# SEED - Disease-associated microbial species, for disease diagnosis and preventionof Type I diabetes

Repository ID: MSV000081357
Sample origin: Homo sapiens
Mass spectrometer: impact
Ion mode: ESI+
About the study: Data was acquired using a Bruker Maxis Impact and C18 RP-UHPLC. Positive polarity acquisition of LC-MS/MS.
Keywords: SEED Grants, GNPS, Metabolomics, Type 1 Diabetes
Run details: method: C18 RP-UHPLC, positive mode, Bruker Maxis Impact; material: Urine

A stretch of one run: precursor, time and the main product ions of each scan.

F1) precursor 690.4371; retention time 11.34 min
667.4410;53 / 667.7753;57 / 668.1080;35 / 668.4423;17 / 668.7792;6 / 686.4230;15 / 687.1240;4 / 687.4265;100 / 687.5361;19 / 688.4296;19 / 688.5383;12

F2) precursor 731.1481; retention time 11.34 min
685.4179;7 / 686.4240;100 / 687.4271;61 / 688.4293;12 / 731.1482;42

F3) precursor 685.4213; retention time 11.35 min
667.4423;2 / 667.7766;2 / 668.1121;1 / 681.9359;1 / 682.1166;1 / 682.1846;1 / 682.4481;2 / 682.6890;1 / 682.7853;1 / 683.1193;1 / 685.4210;100

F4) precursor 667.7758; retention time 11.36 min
664.4494;1 / 665.4986;1 / 667.7761;100

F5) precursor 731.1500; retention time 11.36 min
685.4258;7 / 686.4244;100 / 687.4274;58 / 688.4331;12 / 731.1467;30

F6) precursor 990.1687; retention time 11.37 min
99.0783;1 / 389.2389;1 / 563.3723;1 / 679.4720;1 / 795.5356;1 / 911.6091;1 / 990.1685;100

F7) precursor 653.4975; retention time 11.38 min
223.1269;1 / 239.1203;2 / 337.0987;9 / 338.1026;2 / 345.2335;1 / 346.2420;1 / 347.2502;1 / 650.4677;1 / 650.5357;1 / 651.4821;16 / 651.6873;2 / 651.9359;2 / 653.4990;100

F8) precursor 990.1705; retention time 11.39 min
679.4435;1 / 853.5762;1 / 990.1700;100

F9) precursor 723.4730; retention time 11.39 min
495.2560;9 / 551.3174;12 / 552.3192;4 / 607.3790;12 / 608.3818;5 / 663.4392;9 / 664.4423;5 / 685.4217;100 / 686.4251;31 / 687.4291;5

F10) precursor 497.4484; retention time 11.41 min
70.0637;53 / 90.9737;10 / 112.0842;100 / 113.0866;6 / 158.9619;14 / 226.9486;8 / 386.3716;48 / 387.3776;9 / 494.4523;24 / 494.5560;23 / 495.4539;10 / 495.5603;12 / 497.4477;38

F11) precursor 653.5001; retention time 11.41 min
223.1278;1 / 337.0990;8 / 338.1013;2 / 345.2314;1 / 346.2438;1 / 347.2472;1 / 650.4529;1 / 650.5220;1 / 651.4830;12 / 651.6826;2 / 651.9347;2 / 653.4986;100

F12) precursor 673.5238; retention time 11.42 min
226.9488;1 / 317.1669;2 / 325.2074;2 / 327.2220;1 / 337.0987;1 / 349.2842;1 / 361.2267;1 / 363.2501;1 / 365.1326;2 / 365.2582;1 / 607.4516;2 / 660.1719;1 / 670.4307;1 / 670.5058;5 / 670.9357;7 / 671.1802;12 / 671.4330;8 / 671.5092;12 / 671.6840;6 / 671.8776;1 / 671.9390;1 / 673.5242;100

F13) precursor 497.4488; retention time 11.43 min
70.0645;68 / 71.0668;6 / 90.9754;10 / 112.0848;100 / 113.0875;7 / 158.9624;14 / 226.9494;8 / 386.3711;40 / 387.3756;16 / 480.4187;4 / 494.4517;27 / 494.5595;21 / 495.4287;7 / 495.4551;7 / 495.5598;9 / 497.4501;38

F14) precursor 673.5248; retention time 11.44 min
226.9467;1 / 265.9580;1 / 317.1670;2 / 325.2018;2 / 327.2195;2 / 337.0969;2 / 349.2654;1 / 361.2326;2 / 363.2447;1 / 365.1300;3 / 365.2635;3 / 607.4615;2 / 608.4574;2 / 660.1837;1 / 670.5259;5 / 670.9327;9 / 671.1816;13 / 671.4342;11 / 671.5116;15 / 671.6841;5 / 671.9384;2 / 673.5248;100

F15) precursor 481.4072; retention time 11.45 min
137.0697;4 / 454.3612;6 / 464.4185;8 / 465.4223;8 / 478.4313;100 / 479.2658;4 / 479.3258;5 / 479.4313;97

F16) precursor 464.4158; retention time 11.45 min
158.9602;2 / 461.3708;2 / 462.3995;37 / 464.4166;100

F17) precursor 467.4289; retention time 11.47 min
129.9848;3 / 450.3987;2 / 451.3887;2 / 464.3234;1 / 464.4173;33 / 465.4191;22 / 467.4278;100

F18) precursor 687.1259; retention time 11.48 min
403.2468;2 / 631.4513;2 / 667.4449;9 / 667.7759;11 / 668.1152;7 / 668.4481;3 / 679.4479;2 / 683.5394;2 / 684.5164;2 / 685.3419;2 / 685.4244;39 / 685.5269;12 / 687.1249;100

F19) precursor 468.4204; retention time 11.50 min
129.9854;2 / 437.3810;3 / 450.3982;4 / 451.3870;4 / 465.4189;18 / 466.4301;17 / 466.5286;52 / 468.4214;100

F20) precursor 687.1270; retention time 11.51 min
226.9485;1 / 380.2404;1 / 438.2837;1 / 438.7827;1 / 631.4607;1 / 667.4481;5 / 667.7772;5 / 668.1155;2 / 668.4455;1 / 671.1689;1 / 683.5376;1 / 684.4191;1 / 684.5299;1 / 684.7012;1 / 685.4267;11 / 685.5230;5 / 687.1273;100

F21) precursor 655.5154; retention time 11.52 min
653.5005;100 / 655.5153;79

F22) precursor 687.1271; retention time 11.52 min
438.2806;1 / 667.4453;3 / 667.7812;4 / 668.1091;1 / 668.4420;1 / 670.9349;1 / 671.1842;1 / 671.4341;1 / 683.5447;1 / 684.5204;1 / 685.4271;7 / 685.5251;4 / 687.1260;100

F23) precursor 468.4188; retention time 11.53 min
129.9867;2 / 437.3756;2 / 450.4037;3 / 451.3884;3 / 465.4213;20 / 466.4284;18 / 466.5270;47 / 468.4200;100

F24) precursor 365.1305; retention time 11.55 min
90.9753;19 / 105.0338;2 / 158.9619;16 / 226.9487;6 / 243.0950;10 / 363.2130;3 / 365.1307;100

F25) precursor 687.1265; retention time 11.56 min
409.2635;1 / 438.2778;1 / 667.4454;1 / 667.7791;1 / 668.1120;1 / 671.1827;1 / 671.4453;1 / 684.5309;1 / 685.4283;4 / 685.5274;1 / 687.1270;100

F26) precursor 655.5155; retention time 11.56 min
653.5010;100 / 655.5154;85

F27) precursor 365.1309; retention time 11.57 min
90.9750;29 / 105.0322;3 / 158.9614;16 / 226.9523;6 / 243.0987;6 / 363.2091;4 / 365.1302;100

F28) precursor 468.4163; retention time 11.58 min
451.3885;3 / 465.4214;20 / 466.4304;18 / 466.5292;67 / 468.4176;100

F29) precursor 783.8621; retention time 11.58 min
496.3249;1 / 525.3441;1 / 645.4766;1 / 764.5165;2 / 764.8463;4 / 765.1761;3 / 765.5119;2 / 765.8424;1 / 779.8522;6 / 780.1111;1 / 780.1851;17 / 780.5200;12 / 780.8474;4 / 781.1960;1 / 781.5215;2 / 781.6259;1 / 781.8364;1 / 782.0316;1 / 783.8633;100

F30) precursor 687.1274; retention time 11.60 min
621.4128;1 / 685.4351;2 / 685.5407;1 / 687.1273;100

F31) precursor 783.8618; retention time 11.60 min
226.9476;1 / 409.2553;1 / 467.3076;1 / 496.3221;1 / 583.3837;1 / 764.5160;1 / 764.8405;2 / 765.1779;3 / 765.5103;2 / 765.8386;1 / 766.1802;1 / 779.8520;4 / 780.0977;1 / 780.1870;13 / 780.5203;9 / 780.6122;1 / 780.8550;3 / 781.1895;1 / 781.5228;1 / 781.6105;1 / 782.2924;1 / 783.8626;100

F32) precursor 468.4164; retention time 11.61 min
129.9871;7 / 451.3922;6 / 465.4215;34 / 466.4287;31 / 466.5285;100 / 468.4176;100

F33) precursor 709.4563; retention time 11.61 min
365.1310;28 / 366.1349;5 / 686.7930;78 / 687.1269;100 / 687.4625;70 / 687.7974;34 / 688.1345;11 / 696.7068;5 / 707.4714;19 / 707.7094;22

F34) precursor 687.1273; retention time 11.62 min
685.4396;2 / 685.5220;1 / 687.1275;100

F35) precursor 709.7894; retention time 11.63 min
365.1299;23 / 366.1358;7 / 686.7925;93 / 687.1266;100 / 687.4615;67 / 687.7961;32 / 688.1293;12 / 688.4690;5 / 707.4632;22 / 707.7070;18 / 707.9587;16 / 708.2087;12

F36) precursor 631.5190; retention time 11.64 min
158.9630;4 / 226.9478;7 / 321.2350;45 / 322.2414;8 / 323.2509;22 / 324.2553;2 / 328.2310;3 / 330.2534;2 / 347.2510;3 / 349.2660;4 / 628.4857;3 / 629.5007;20 / 631.5172;100

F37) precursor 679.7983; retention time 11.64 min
117.0904;7 / 157.1009;7 / 175.1312;5 / 337.1000;39 / 338.1038;10 / 365.1312;100 / 366.1359;20 / 380.2430;6 / 409.2638;8 / 438.2797;12 / 438.7824;6 / 447.2881;9 / 467.3026;11 / 467.8045;6 / 496.3282;8 / 525.3416;6 / 554.8643;6 / 621.4088;5 / 660.1819;6 / 676.5441;62 / 677.4457;8 / 677.5472;26

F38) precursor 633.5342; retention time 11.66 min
158.9624;1 / 226.9493;2 / 321.2367;8 / 322.2395;2 / 323.2521;25 / 324.2550;5 / 333.2727;1 / 630.5041;1 / 631.4595;10 / 631.5199;18 / 633.5337;100

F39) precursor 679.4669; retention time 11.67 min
117.0900;8 / 226.9504;6 / 337.1018;58 / 338.1057;10 / 365.1316;100 / 365.2656;7 / 366.1347;22 / 366.2625;6 / 380.2445;10 / 389.2463;9 / 409.2609;13 / 438.2819;11 / 447.2871;10 / 467.3020;8 / 467.8019;7 / 496.3212;9 / 525.3416;8 / 525.8506;10 / 675.5454;10 / 676.5468;66 / 677.4423;6 / 677.5495;30

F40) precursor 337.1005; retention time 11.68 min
335.1793;23 / 337.1017;100

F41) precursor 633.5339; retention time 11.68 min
321.2369;3 / 323.2517;28 / 324.2551;6 / 333.2715;2 / 631.4612;3 / 631.5181;7 / 633.5339;100

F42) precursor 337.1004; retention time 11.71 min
335.1795;15 / 337.1007;100

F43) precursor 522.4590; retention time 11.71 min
504.4494;71 / 505.4532;30 / 506.4563;5 / 520.4478;4 / 522.4589;100

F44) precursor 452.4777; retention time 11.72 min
95.0848;4 / 200.1986;6 / 228.2308;6 / 438.4068;7 / 439.3902;11 / 449.3896;9 / 450.4035;83 / 452.4778;100

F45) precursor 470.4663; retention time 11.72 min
72.0800;5 / 81.0686;3 / 109.0973;3 / 129.9852;11 / 158.9629;4 / 197.9735;4 / 265.9648;2 / 337.1029;7 / 369.3465;2 / 410.3760;3 / 437.3802;5 / 438.3786;2 / 451.3895;2 / 452.3762;4 / 467.4312;53 / 467.5323;27 / 468.4293;42 / 468.5350;8 / 470.4663;100

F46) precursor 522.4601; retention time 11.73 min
504.4507;78 / 505.4535;34 / 506.4600;5 / 520.4488;4 / 522.4601;100

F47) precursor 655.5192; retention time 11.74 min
337.1006;3 / 653.5026;73 / 655.5182;100

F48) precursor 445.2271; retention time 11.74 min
179.0650;6 / 315.0957;10 / 333.1032;4 / 389.1666;12 / 442.4386;5 / 443.2517;5 / 443.3300;100 / 445.2283;20

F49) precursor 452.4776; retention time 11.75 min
200.1990;5 / 439.3868;9 / 449.3907;7 / 450.4042;100 / 452.4791;41

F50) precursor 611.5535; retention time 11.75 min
95.0856;15 / 111.1156;16 / 135.1153;21 / 137.1310;15 / 143.1051;20 / 149.1308;24 / 163.1463;22 / 167.1424;12 / 177.1638;17 / 191.1752;12 / 247.2392;77 / 248.2426;18 / 265.2491;100 / 266.2557;17 / 283.2598;30 / 311.2919;68 / 312.2948;14 / 329.2426;24 / 386.3740;27 / 608.4943;62 / 609.4091;12 / 609.4935;49

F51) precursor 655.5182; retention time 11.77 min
223.1279;3 / 337.0995;3 / 338.1047;5 / 652.4286;3 / 653.5034;68 / 655.5188;100

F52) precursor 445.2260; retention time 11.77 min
179.0659;6 / 259.0317;5 / 315.0891;5 / 389.1679;12 / 443.3284;100 / 445.2264;16

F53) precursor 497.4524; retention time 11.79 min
70.0644;60 / 90.9750;7 / 112.0858;100 / 113.0887;6 / 158.9624;12 / 226.9487;8 / 386.3750;46 / 387.3785;17 / 494.4557;14 / 494.5616;14 / 495.4283;6 / 495.5625;6 / 497.4528;35

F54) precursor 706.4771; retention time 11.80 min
158.9635;3 / 226.9492;12 / 365.1317;25 / 366.1359;4 / 635.4941;4 / 685.9449;3 / 686.1982;3 / 686.7947;41 / 687.1299;50 / 687.4675;26 / 687.7978;10 / 688.1270;3 / 688.4652;3 / 703.5233;3 / 703.5727;3 / 704.5167;2 / 704.5797;3 / 706.4778;100

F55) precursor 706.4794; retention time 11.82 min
158.9634;2 / 226.9505;9 / 365.1330;20 / 366.1334;3 / 635.4883;2 / 636.4930;1 / 685.9462;2 / 686.7996;28 / 687.1318;24 / 687.4672;14 / 687.8010;6 / 688.1375;2 / 703.5410;2 / 704.5671;2 / 706.4789;100

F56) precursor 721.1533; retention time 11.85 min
226.9507;5 / 525.3462;3 / 583.4006;4 / 583.4595;26 / 584.4598;8 / 653.5045;4 / 679.4546;4 / 685.4387;3 / 686.7894;4 / 707.4633;4 / 707.7024;5 / 707.9642;4 / 717.5407;3 / 718.4678;10 / 718.5468;4 / 718.5833;4 / 718.7171;17 / 718.9733;13 / 719.2166;5 / 719.4736;7 / 719.5500;8 / 721.1536;100

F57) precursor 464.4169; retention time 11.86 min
461.3972;8 / 462.4054;89 / 464.4212;100

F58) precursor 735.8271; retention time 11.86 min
226.9485;8 / 686.7928;9 / 687.1305;12 / 687.4650;7 / 706.1366;5 / 706.4781;5 / 718.9719;8 / 719.2213;4 / 721.9732;5 / 722.2277;9 / 722.4727;8 / 722.7214;6 / 732.5430;4 / 732.9780;28 / 733.1552;5 / 733.2297;51 / 733.4822;41 / 733.5680;7 / 733.7288;40 / 733.9795;15 / 734.2327;5 / 735.8301;100

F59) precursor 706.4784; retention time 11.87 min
90.9765;1 / 158.9630;1 / 226.9508;3 / 365.1331;7 / 366.1374;1 / 409.2603;1 / 635.4825;1 / 639.5253;1 / 685.9424;1 / 686.4554;1 / 686.7971;6 / 687.1303;5 / 687.4682;3 / 687.7977;2 / 703.4537;1 / 703.5584;1 / 704.4613;1 / 704.5681;1 / 704.7657;1 / 706.4779;100

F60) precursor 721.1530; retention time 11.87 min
226.9492;4 / 389.2463;3 / 409.2649;5 / 438.2831;3 / 467.3001;3 / 467.8061;2 / 583.4610;23 / 584.4686;10 / 633.4727;3 / 655.5214;3 / 679.4611;3 / 685.6934;5 / 686.2137;3 / 707.7084;3 / 718.4675;10 / 718.5802;3 / 718.7156;11 / 718.9775;7 / 719.2247;4 / 719.4687;5 / 719.5419;7 / 721.1518;100

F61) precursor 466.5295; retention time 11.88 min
109.0635;6 / 109.0973;5 / 129.9855;8 / 452.4208;4 / 453.4038;18 / 463.4056;19 / 464.3522;5 / 464.4206;100 / 466.5305;84

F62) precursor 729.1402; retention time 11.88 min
686.8020;7 / 687.1352;5 / 706.1426;88 / 706.4781;100 / 706.8090;62 / 707.1470;31 / 707.4889;11 / 707.8137;4 / 711.2124;9 / 711.4611;7 / 725.5830;44 / 726.4828;5 / 726.5871;33 / 727.4877;4 / 727.5898;14

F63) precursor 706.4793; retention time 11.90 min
158.9631;1 / 226.9494;2 / 365.1340;5 / 366.1361;1 / 635.4828;1 / 639.5240;1 / 685.9493;1 / 686.7971;2 / 687.1325;2 / 687.4672;1 / 703.5599;1 / 703.6992;1 / 706.4793;100
